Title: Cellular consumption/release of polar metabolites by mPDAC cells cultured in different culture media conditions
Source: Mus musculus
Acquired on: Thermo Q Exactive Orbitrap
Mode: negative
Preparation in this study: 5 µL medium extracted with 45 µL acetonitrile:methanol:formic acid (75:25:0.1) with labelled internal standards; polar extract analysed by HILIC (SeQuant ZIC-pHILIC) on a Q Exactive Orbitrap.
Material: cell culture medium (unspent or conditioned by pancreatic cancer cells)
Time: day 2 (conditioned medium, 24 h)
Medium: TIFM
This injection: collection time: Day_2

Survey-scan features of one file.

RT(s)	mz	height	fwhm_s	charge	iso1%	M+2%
546	81.197	3.1e4	18	-	-	-
547	134.866	2.1e5	26	-	-	-
547	70.947	2.1e5	11	-	-	-
547	135.896	1.7e5	23	-	-	-
547	268.803	1.4e5	13	-	-	-
547	254.940	1.3e5	10	-	-	-
547	160.843	1.3e5	19	-	-	-
547	266.806	9.4e4	12	-	-	-
547	121.984	8.1e4	17	-	-	-
547	356.918	7.7e4	7	-	-	-
547	335.904	7.0e4	16	-	-	-
547	316.905	6.4e4	7	-	-	-
547	174.966	6.0e4	8	-	-	-
547	88.005	6.0e4	14	-	-	-
547	216.295	5.5e4	13	-	-	-
547	232.614	5.1e4	29	-	-	-
547	119.313	5.0e4	23	-	-	-
547	257.926	5.0e4	8	-	-	-
547	173.091	4.9e4	19	-	-	-
547	88.760	4.9e4	19	-	-	-
547	271.320	4.8e4	12	-	-	-
547	128.692	4.8e4	18	-	-	-
547	75.477	4.1e4	20	-	-	-
547	72.391	3.9e4	17	-	-	-
547	74.233	3.7e4	19	-	-	-
547	85.184	3.5e4	8	-	-	-
547	146.693	3.3e4	21	-	-	-
547	72.690	2.9e4	20	-	-	-
549	276.934	2.2e5	12	-	-	-
549	98.963	2.0e5	13	-	-	-
549	152.885	1.8e5	14	-	-	-
549	390.889	1.6e5	13	-	-	-
549	159.490	1.5e5	20	-	-	-
549	136.864	1.4e5	21	-	-	-
549	150.891	1.2e5	27	-	-	-
549	74.941	1.2e5	12	-	-	-
549	234.933	1.0e5	11	-	-	-
549	235.955	1.0e5	14	-	-	-
549	157.909	9.7e4	6	-	-	-
549	155.912	8.6e4	11	-	-	-
549	159.548	7.7e4	7	-	-	-
549	392.885	7.6e4	13	-	-	-
549	389.892	7.1e4	11	-	-	-
549	159.432	6.9e4	14	-	-	-
549	294.400	6.7e4	19	-	-	-
549	662.407	6.4e4	32	-	-	-
549	132.947	6.1e4	6	-	-	-
549	162.539	5.6e4	21	-	-	-
549	197.526	5.6e4	14	-	-	-
549	245.159	5.3e4	20	-	-	-
549	199.955	4.9e4	6	-	-	-
549	145.052	4.8e4	17	-	-	-
549	97.521	4.8e4	11	-	-	-
549	586.765	4.8e4	17	-	-	-
549	115.004	4.7e4	19	-	-	-
549	221.007	4.6e4	25	-	-	-
549	99.419	4.5e4	12	-	-	-
549	287.176	4.4e4	20	-	-	-
549	165.602	4.3e4	21	-	-	-
549	80.141	4.1e4	15	-	-	-
549	130.846	3.5e4	20	-	-	-
550	150.032	2.2e5	15	-	-	-
550	208.947	1.7e5	7	-	-	-
550	210.844	1.3e5	16	-	-	-
550	159.488	1.3e5	11	-	-	-
550	131.891	1.1e5	10	-	-	-
550	197.960	9.5e4	19	-	-	-
550	251.947	8.6e4	10	-	-	-
550	865.161	7.4e4	19	-	-	-
550	167.014	5.8e4	14	-	-	-
550	360.118	5.4e4	19	-	-	-
550	384.526	5.1e4	14	-	-	-
550	134.885	4.9e4	10	-	-	-
550	440.876	4.7e4	8	-	-	-
550	256.744	4.6e4	24	-	-	-
550	115.603	4.4e4	13	-	-	-
550	242.963	4.1e4	20	-	-	-
550	152.924	4.1e4	19	-	-	-
550	107.594	4.1e4	17	-	-	-
550	164.985	3.9e4	18	-	-	-
550	74.843	3.8e4	23	-	-	-
550	179.924	3.6e4	9	-	-	-
550	86.022	3.6e4	24	-	-	-
550	76.960	3.5e4	14	-	-	-
550	86.409	3.4e4	24	-	-	-
551	98.978	1.5e5	10	-	-	-
551	162.840	1.3e5	17	-	-	-
551	131.958	9.8e4	10	-	-	-
551	423.933	9.7e4	15	-	-	-
551	208.847	9.5e4	15	-	-	-
551	423.952	7.9e4	6	-	-	-
551	349.020	7.7e4	14	-	-	-
551	159.431	6.7e4	19	-	-	-
551	212.841	6.2e4	14	-	-	-
551	136.087	5.7e4	17	-	-	-
551	469.729	5.7e4	10	-	-	-
551	184.704	5.7e4	19	-	-	-
551	293.178	5.5e4	13	-	-	-
551	411.494	5.4e4	17	-	-	-
551	216.296	5.4e4	12	-	-	-
551	149.316	5.2e4	14	-	-	-
551	301.906	5.0e4	10	-	-	-
551	144.137	4.8e4	20	-	-	-
551	188.418	4.7e4	20	-	-	-
551	158.589	4.4e4	18	-	-	-
551	312.354	3.6e4	19	-	-	-
552	361.010	1.4e5	6	-	-	-
552	98.972	1.2e5	8	-	-	-
552	318.012	1.1e5	6	-	-	-
552	208.928	1.1e5	5	-	-	-
552	273.103	1.0e5	19	-	-	-
552	166.027	9.8e4	37	-	-	-
552	334.973	9.0e4	9	-	-	-
552	269.129	7.8e4	5	-	-	-
552	234.058	7.5e4	11	-	-	-
552	146.047	6.9e4	16	-	-	-
552	92.470	6.4e4	23	-	-	-
552	95.033	5.9e4	18	-	-	-
552	188.094	5.7e4	14	-	-	-
552	78.919	5.5e4	9	-	-	-
552	137.893	5.5e4	21	-	-	-
552	188.423	5.4e4	9	-	-	-
552	192.245	5.2e4	13	-	-	-
552	237.873	4.9e4	13	-	-	-
552	193.817	4.7e4	18	-	-	-
552	189.079	4.7e4	18	-	-	-
552	320.559	4.4e4	9	-	-	-
552	90.447	4.3e4	8	-	-	-
552	201.636	4.1e4	17	-	-	-
552	89.206	3.4e4	21	-	-	-
552	82.637	3.0e4	12	-	-	-
553	283.032	2.3e5	13	-	-	-
553	135.069	1.9e5	15	-	-	-
553	252.103	1.2e5	7	-	-	-
553	325.029	1.2e5	6	-	-	-
553	254.884	1.1e5	7	-	-	-
553	220.015	8.4e4	15	-	-	-
553	152.888	5.9e4	21	-	-	-
553	396.987	5.7e4	8	-	-	-
553	224.237	4.9e4	8	-	-	-
553	211.733	4.5e4	20	-	-	-
553	506.356	4.1e4	14	-	-	-
553	79.106	2.3e4	5	-	-	-
555	194.907	2.1e5	11	-	-	-
555	168.837	1.5e5	9	-	-	-
555	169.835	1.2e5	8	-	-	-
555	553.733	6.5e4	8	-	-	-
555	80.917	4.2e4	13	-	-	-
556	258.984	1.7e5	11	-	-	-
556	260.982	1.6e5	12	-	-	-
556	215.048	1.1e5	14	-	-	-
556	265.004	5.6e4	11	-	-	-
557	172.832	1.4e5	9	-	-	-
557	130.088	4.5e4	11	-	-	-
557	159.494	3.2e4	7	-	-	-
558	118.042	8.0e4	7	-	-	-
558	255.824	5.5e4	6	-	-	-
558	169.100	5.3e4	21	-	-	-
558	121.032	2.3e4	19	-	-	-
559	293.012	2.2e5	13	-	-	-
559	212.023	6.8e4	11	-	-	-
559	304.062	5.5e4	7	-	-	-
559	267.002	4.3e4	12	-	-	-
559	157.052	3.4e4	18	-	-	-
559	192.038	3.1e4	28	-	-	-
559	384.526	2.8e4	7	-	-	-
559	146.104	2.6e4	7	-	-	-
559	116.973	2.4e4	6	-	-	-
559	180.068	2.2e4	9	-	-	-
559	115.603	2.1e4	22	-	-	-
561	74.025	2.1e5	13	-	-	-
561	182.086	1.3e5	17	-	-	-
561	170.998	1.2e5	19	-	-	-
561	217.020	7.6e4	11	-	-	-
561	295.009	7.5e4	12	-	-	-
561	395.099	7.3e4	12	-	-	-
561	299.033	6.0e4	12	-	-	-
561	221.043	5.6e4	12	-	-	-
561	176.011	4.7e4	11	-	-	-
561	90.972	4.0e4	12	-	-	-
561	137.967	2.3e4	12	-	-	-
561	340.996	2.3e4	13	-	-	-
562	215.026	1.9e5	15	-	-	-
562	222.048	1.4e5	15	-	-	-
562	135.032	8.6e4	40	-	-	-
562	215.021	8.0e4	17	-	-	-
562	284.065	5.8e4	14	-	-	-
562	85.030	5.1e4	6	-	-	-
562	436.950	2.5e4	45	-	-	-
562	264.923	2.0e4	18	-	-	-
563	328.030	1.0e5	8	-	-	-
563	292.018	6.4e4	14	-	-	-
563	138.021	5.9e4	11	-	-	-
563	401.119	4.4e4	14	-	-	-
563	411.495	2.4e4	20	-	-	-
564	190.041	8.6e4	13	-	-	-
564	214.076	4.5e4	17	-	-	-
564	176.045	4.4e4	8	-	-	-
564	190.019	4.2e4	4	-	-	-
564	136.052	3.6e4	6	-	-	-
